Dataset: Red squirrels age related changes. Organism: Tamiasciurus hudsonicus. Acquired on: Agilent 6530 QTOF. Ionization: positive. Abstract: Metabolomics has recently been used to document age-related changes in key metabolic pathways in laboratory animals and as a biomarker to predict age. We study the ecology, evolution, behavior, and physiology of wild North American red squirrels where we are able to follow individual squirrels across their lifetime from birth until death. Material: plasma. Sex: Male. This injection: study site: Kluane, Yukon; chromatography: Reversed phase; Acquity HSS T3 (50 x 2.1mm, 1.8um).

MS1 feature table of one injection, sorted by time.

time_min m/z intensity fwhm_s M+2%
21.29 281.247 1.1e4 3 -
21.29 183.174 6.2e3 4 -
21.29 299.257 4.3e3 2 -
21.30 283.229 4.3e3 3 -
21.31 269.211 8.6e3 4 -
21.31 409.258 4.4e3 4 -
21.31 315.200 4.0e3 2 -
21.33 402.356 3.9e3 4 -
21.33 182.096 3.7e3 4 -
21.34 371.323 1.0e4 3 -
21.34 671.449 9.7e3 4 19
21.35 309.239 8.3e3 3 -
21.35 307.227 8.2e3 4 -
21.35 355.261 4.7e3 3 -
21.35 344.284 4.0e3 3 -
21.36 373.273 1.7e4 4 -
21.36 408.309 7.2e3 4 -
21.36 344.279 5.1e3 5 -
21.37 363.222 3.2e3 4 -
21.37 372.340 4.2e3 2 -
21.38 427.282 1.4e4 4 -
21.38 584.332 3.3e3 16 -
21.39 317.210 1.7e4 4 -
21.39 407.276 5.0e3 12 -
21.39 516.309 4.5e3 5 -
21.39 335.223 4.3e3 4 -
21.40 385.237 4.7e3 9 -
21.40 318.217 4.6e3 4 -
21.41 365.231 1.1e4 5 -
21.41 468.310 1.0e4 4 -
21.41 289.181 4.5e3 9 -
21.41 469.304 3.7e3 3 -
21.42 377.231 4.6e3 6 -
21.42 490.292 4.3e3 4 -
21.42 492.309 4.2e3 4 -
21.42 538.349 9.5e3 6 -
21.42 377.234 4.9e3 5 -
21.44 560.334 9.4e3 6 -
21.44 395.276 4.7e3 4 -
21.45 441.227 4.4e3 4 -
21.45 253.214 4.0e3 4 -
21.45 371.294 3.4e3 3 -
21.46 217.159 3.2e3 4 -
21.47 297.242 9.7e3 4 -
21.47 255.232 9.5e3 4 -
21.47 247.227 6.6e3 3 -
21.47 313.231 4.0e3 2 -
21.47 357.261 4.0e3 2 -
21.47 374.281 3.3e3 2 -
21.47 614.343 3.1e3 5 -
21.47 305.214 3.1e3 7 -
21.48 405.262 1.2e4 4 -
21.48 335.218 5.4e3 4 -
21.49 158.998 6.3e3 37 -
21.49 363.220 4.7e3 3 -
21.49 323.228 3.9e3 5 -
21.50 116.986 5.2e3 49 -
21.51 373.239 9.8e3 6 -
21.53 315.200 3.6e3 2 -
21.53 535.293 3.4e3 4 -
21.54 427.283 2.0e4 4 11
21.54 278.219 4.3e3 8 -
21.54 359.220 3.8e3 6 -
21.54 721.499 3.4e3 3 -
21.55 561.378 8.9e3 6 15
21.55 751.510 5.5e3 3 -
21.55 562.373 4.0e3 7 -
21.55 398.362 3.6e3 4 -
21.56 777.404 1.5e4 6 16
21.56 182.096 1.4e4 5 -
21.56 377.232 6.1e3 5 -
21.56 371.220 5.4e3 10 -
21.56 371.289 3.7e3 9 -
21.56 663.421 3.2e3 5 -
21.57 344.279 1.3e4 8 -
21.57 227.164 9.6e3 4 -
21.57 241.182 8.2e3 4 -
21.57 862.543 6.0e3 11 -
21.57 411.211 4.4e3 4 -
21.57 183.103 4.2e3 8 -
21.57 886.538 3.9e3 15 -
21.57 372.305 3.4e3 8 -
21.57 207.174 1.7e4 4 -
21.57 309.242 1.7e4 7 -
21.57 313.235 1.6e4 3 -
21.57 187.132 9.6e3 5 -
21.57 291.236 8.8e3 5 -
21.57 155.108 5.5e3 6 -
21.57 202.609 5.0e3 6 -
21.57 409.193 4.4e3 5 -
21.57 253.216 3.6e3 4 -
21.57 864.554 3.1e3 10 -
21.57 203.617 3.1e3 8 -
21.58 370.294 5.0e3 7 -
21.58 375.252 4.7e3 18 -
21.58 427.168 3.5e3 4 -
21.58 356.279 3.2e3 6 -
21.59 333.179 5.2e3 6 -
21.60 187.604 5.5e3 5 -
21.61 361.235 7.9e3 5 -
21.61 315.198 5.4e3 3 -
21.62 611.428 1.2e4 4 -
21.62 405.262 1.1e4 6 -
21.62 884.526 7.4e3 16 -
21.62 447.275 4.0e3 7 -
21.62 407.273 3.3e3 10 -
21.63 313.221 8.8e3 3 -
21.63 579.422 7.6e3 3 -
21.65 253.632 7.5e3 3 -
21.65 368.348 3.4e3 4 -
21.66 301.216 1.7e4 4 -
21.66 357.261 1.1e4 4 -
21.66 125.060 3.4e3 3 -
21.66 440.313 3.0e3 4 -
21.67 443.263 7.6e3 7 -
21.67 503.334 7.0e3 4 -
21.68 393.262 8.5e3 18 -
21.69 187.604 5.8e3 4 -
21.70 341.210 1.2e4 4 -
21.70 455.279 8.0e3 6 -
21.70 337.233 3.7e3 3 -
21.70 635.424 3.4e3 4 -
21.71 397.237 7.5e3 2 -
21.71 255.230 3.7e3 6 -
21.71 409.289 3.4e3 8 -
21.72 278.639 1.5e4 4 -
21.72 351.185 8.1e3 3 -
21.72 237.187 3.6e3 3 -
21.73 293.211 1.1e4 10 -
21.73 357.258 4.0e3 3 -
21.73 232.170 1.4e4 4 -
21.73 369.275 3.4e3 4 -
21.74 387.288 7.8e3 5 -
21.74 446.299 4.4e3 3 -
21.74 489.320 3.9e3 3 -
21.74 333.234 3.8e3 8 -
21.75 835.607 8.8e3 3 -
21.75 498.265 4.0e3 2 -
21.75 491.283 3.8e3 6 -
21.76 476.282 1.5e4 4 -
21.76 455.289 3.5e3 4 -
21.77 371.220 1.1e4 2 -
21.78 494.325 1.4e4 7 -
21.78 516.309 7.2e3 7 -
21.78 323.240 3.4e3 4 -
21.78 345.221 3.4e3 5 -
21.78 304.240 1.1e4 5 -
21.78 282.277 3.6e3 8 -
21.78 457.296 3.1e3 8 -
21.79 199.169 1.9e4 3 -
21.79 405.298 1.7e4 3 -
21.79 111.117 1.3e4 3 -
21.79 287.222 6.9e3 4 -
21.79 397.242 5.6e3 4 -
21.79 723.516 5.4e3 3 -
21.79 311.216 4.0e3 4 -
21.80 477.275 4.1e3 4 -
21.81 785.594 1.2e4 3 -
21.81 339.266 8.9e3 3 -
21.81 431.262 8.7e3 3 -
21.81 236.641 5.9e3 3 -
21.81 865.534 5.1e3 3 -
21.81 489.326 4.4e3 4 -
21.81 412.280 3.9e3 3 -
21.82 410.327 1.6e4 3 -
21.82 393.267 5.7e3 4 -
21.82 473.253 4.7e3 3 -
21.82 409.294 4.3e3 4 -
21.82 713.527 4.3e3 3 -
21.83 367.230 5.3e3 4 -
21.83 305.235 4.5e3 2 -
21.83 369.382 3.5e3 4 -
21.83 281.247 1.6e4 7 -
21.83 402.239 5.5e3 4 -
21.83 263.234 4.7e3 6 -
21.83 359.195 3.7e3 3 -
21.83 443.271 3.3e3 11 -
21.84 361.236 2.0e4 3 -
21.84 280.159 1.6e4 4 -
21.84 339.160 1.5e4 3 41
21.84 360.241 7.5e3 3 -
21.84 506.324 6.3e3 4 -
21.84 239.134 5.8e3 4 -
21.84 296.132 4.6e3 4 -
21.84 298.135 4.4e3 3 -
21.84 280.230 3.9e3 3 -
21.84 290.639 3.7e3 3 -
21.84 528.306 3.6e3 3 -
21.84 581.436 3.5e3 3 -
21.84 285.139 3.5e3 4 -
21.85 342.265 1.5e4 4 -
21.85 370.295 3.9e3 6 -
21.86 440.753 4.9e3 3 -
21.86 598.266 4.6e3 5 -
21.86 400.378 3.6e3 4 -
21.87 902.527 5.6e3 4 -
21.87 288.625 5.3e3 4 -
21.87 602.277 4.7e3 4 -
21.87 459.748 4.6e3 4 -
21.87 286.126 3.8e3 4 -
21.87 897.567 3.4e3 2 -
21.88 287.626 1.1e4 4 -
21.88 504.308 9.8e3 4 -
21.88 795.956 8.4e3 3 -
21.88 286.626 8.2e3 4 -
21.88 556.283 5.6e3 3 -
21.88 546.786 5.5e3 3 -
21.88 104.107 4.6e3 4 -
21.88 548.292 4.0e3 2 -
21.88 544.781 3.5e3 2 -
21.88 798.963 3.3e3 2 -
21.88 545.785 3.2e3 3 -
21.88 427.765 4.7e3 4 -
21.88 426.756 4.6e3 4 -
21.89 299.258 8.0e3 5 -
21.89 277.216 6.3e3 3 -
21.89 183.138 4.3e3 3 -
21.89 993.590 3.1e3 4 -
21.90 498.262 1.3e4 4 -
21.90 467.745 9.1e3 3 -
21.90 431.311 5.4e3 4 -
21.90 478.296 5.3e3 3 -
21.90 940.504 5.1e3 3 -
21.90 257.617 3.1e3 4 -
21.91 900.550 6.2e3 11 -
21.91 499.273 3.7e3 3 -
21.91 912.546 3.3e3 14 85
21.91 763.430 3.1e3 5 -
21.92 211.028 1.4e4 3 -
21.92 193.017 1.3e4 3 -
21.92 361.227 1.1e4 3 -
21.92 795.373 1.1e4 3 -
21.92 209.086 1.0e4 4 -
21.92 476.164 9.1e3 4 -
21.92 898.538 8.3e3 14 -
21.92 120.996 7.0e3 4 -
21.92 615.458 5.5e3 3 -
21.92 280.235 4.9e3 4 -
21.92 813.346 4.8e3 3 -
21.92 474.160 4.6e3 4 -
21.92 289.190 4.3e3 4 -
21.92 478.161 4.2e3 4 -
21.92 464.153 4.2e3 4 -
21.92 345.099 4.0e3 4 -
21.92 587.794 3.9e3 2 -
21.92 435.139 3.4e3 3 -
21.92 713.402 3.3e3 3 -
21.93 423.183 4.5e3 5 -
21.93 807.506 3.5e3 2 -
21.93 237.149 3.4e3 3 -
21.93 802.401 3.4e3 2 -
21.93 389.304 1.6e4 3 -
21.93 751.445 8.1e3 3 20
21.93 455.744 4.4e3 4 -
21.94 333.243 1.2e4 4 -
21.94 295.226 5.6e3 5 -
21.94 337.229 4.9e3 5 -
21.94 876.553 4.3e3 15 -
21.94 365.265 3.7e3 3 -
21.95 305.246 9.9e3 5 -
21.95 266.640 9.4e3 6 -
21.95 368.278 5.4e3 4 -
21.95 491.311 3.6e3 6 -
21.96 431.315 1.3e4 3 -
21.96 343.225 1.1e4 5 -
21.96 406.293 4.5e3 3 -
21.96 352.265 4.0e3 3 -
21.96 458.291 3.2e3 6 -
21.97 351.253 1.3e4 6 -
21.97 457.295 9.4e3 5 -
21.97 453.300 7.6e3 4 -
21.97 489.319 4.0e3 3 -
21.97 454.386 3.8e3 4 -
21.98 307.229 1.6e4 4 -
21.98 443.305 4.9e3 3 -
21.98 341.265 8.8e3 4 -
21.98 283.231 5.2e3 2 -
21.98 345.235 5.1e3 3 -
21.98 473.286 4.7e3 6 -
21.99 298.246 4.3e3 4 -
21.99 473.290 4.2e3 3 -
21.99 892.557 3.7e3 4 -
22.00 219.174 5.4e3 5 -
22.00 610.308 3.6e3 4 -
22.00 805.566 3.3e3 4 -
22.01 801.986 1.2e4 2 -
22.01 287.633 1.2e4 4 -
22.01 799.478 1.2e4 3 -
22.01 548.302 1.1e4 3 -
22.01 604.298 6.5e3 5 -
22.01 600.282 4.7e3 3 -
22.01 270.278 4.2e3 3 -
22.01 546.796 4.2e3 2 -
22.01 547.800 3.6e3 3 -
22.01 808.472 3.6e3 2 -
22.01 605.292 3.5e3 3 -
22.01 427.763 3.3e3 4 -
22.01 240.099 3.2e3 2 -
22.02 288.634 2.0e4 3 -
22.02 289.633 8.1e3 4 -
22.02 558.299 4.7e3 4 -
22.02 287.134 3.8e3 4 -
22.02 559.299 3.6e3 3 -
22.02 540.817 3.1e3 2 -
22.03 997.622 4.9e3 3 -
22.03 301.216 4.5e3 6 -
22.03 184.073 4.4e3 4 -
22.03 779.967 4.0e3 2 -
22.03 813.980 3.2e3 2 -
22.03 551.313 7.7e3 3 -
22.03 529.294 4.6e3 2 -
22.03 509.330 4.2e3 3 -
22.04 291.647 2.0e4 4 -
22.04 260.640 2.0e4 4 -
22.04 500.277 1.4e4 3 -
22.04 501.291 6.1e3 3 -
22.04 300.634 4.4e3 4 -
22.04 373.402 3.7e3 4 -
22.05 382.272 1.7e4 4 -
22.05 590.324 7.1e3 4 -
22.05 258.624 5.5e3 3 -
22.05 860.527 3.5e3 17 -
22.06 518.321 1.5e4 3 -
22.06 397.238 9.1e3 4 -
22.06 454.328 8.4e3 4 -
22.06 467.250 7.7e3 2 -
22.06 363.297 4.0e3 4 -
22.06 476.308 3.1e3 4 -
22.07 341.211 2.0e4 4 -
22.07 503.304 1.3e4 3 -
22.07 526.298 1.0e4 3 -
22.07 524.279 9.4e3 3 -
22.07 305.242 6.0e3 5 -
22.07 349.237 5.8e3 4 -
22.07 270.624 4.6e3 4 -
22.07 527.308 3.8e3 2 -
22.07 457.301 3.7e3 6 -
22.07 380.333 3.6e3 4 -
22.07 367.156 3.2e3 5 -
22.08 184.985 1.9e4 43 -
22.08 371.230 1.3e4 4 -
22.08 140.994 6.9e3 36 -
22.08 257.211 6.5e3 2 -
22.08 142.988 3.5e3 14 -
22.08 101.965 3.3e3 16 -
22.08 455.305 3.2e3 3 -
22.08 331.226 1.1e4 4 -
22.08 145.955 9.2e3 16 -
22.08 846.547 6.7e3 12 45
22.08 291.229 4.7e3 3 -
22.08 377.266 4.4e3 5 -
22.08 399.254 3.8e3 4 -
22.09 424.363 1.1e4 5 -
22.09 868.528 9.6e3 6 -
22.09 508.340 8.3e3 4 -
22.09 186.981 8.0e3 32 -
22.09 99.969 7.3e3 37 -
22.09 407.334 6.7e3 4 -
22.09 398.361 4.2e3 3 -
22.10 281.248 1.9e4 3 -
22.10 307.228 1.6e4 5 24
22.10 866.516 1.5e4 4 -
22.10 299.257 9.3e3 3 -
22.10 882.512 4.9e3 19 -
22.10 405.265 4.8e3 3 -
22.10 492.327 4.8e3 4 -
22.10 870.543 4.6e3 13 52
22.10 684.409 4.3e3 3 -
22.10 459.309 4.0e3 5 -
22.10 862.520 3.6e3 5 -
22.10 245.161 3.1e3 3 -
22.11 451.362 1.0e4 4 -
22.11 864.507 7.3e3 5 -
22.12 512.416 1.5e4 4 -
22.12 287.633 1.1e4 3 -
22.12 104.107 4.0e3 10 -
22.12 983.646 3.6e3 3 -
22.12 550.805 3.2e3 5 -
22.13 288.633 2.1e4 5 -
22.13 801.984 1.1e4 4 -
22.13 289.632 9.4e3 5 -
22.13 623.438 3.3e3 3 -
22.13 807.963 1.2e4 4 -
22.13 806.962 6.7e3 4 -
22.13 806.463 3.6e3 3 -
22.15 810.975 9.5e3 4 -
22.16 551.312 1.4e4 5 -
22.16 547.328 7.3e3 3 -
22.16 560.299 6.0e3 4 -
22.16 819.961 4.0e3 4 -
22.17 561.396 1.9e4 5 -
22.17 556.440 5.9e3 5 -
22.17 590.323 5.8e3 5 -
22.17 292.148 3.4e3 4 -
22.17 563.310 3.1e3 4 -
22.17 634.375 3.1e3 6 -
22.18 605.421 7.9e3 4 -
22.18 955.578 4.9e3 3 -
22.18 504.311 3.2e3 2 -
22.18 973.627 2.1e4 3 -
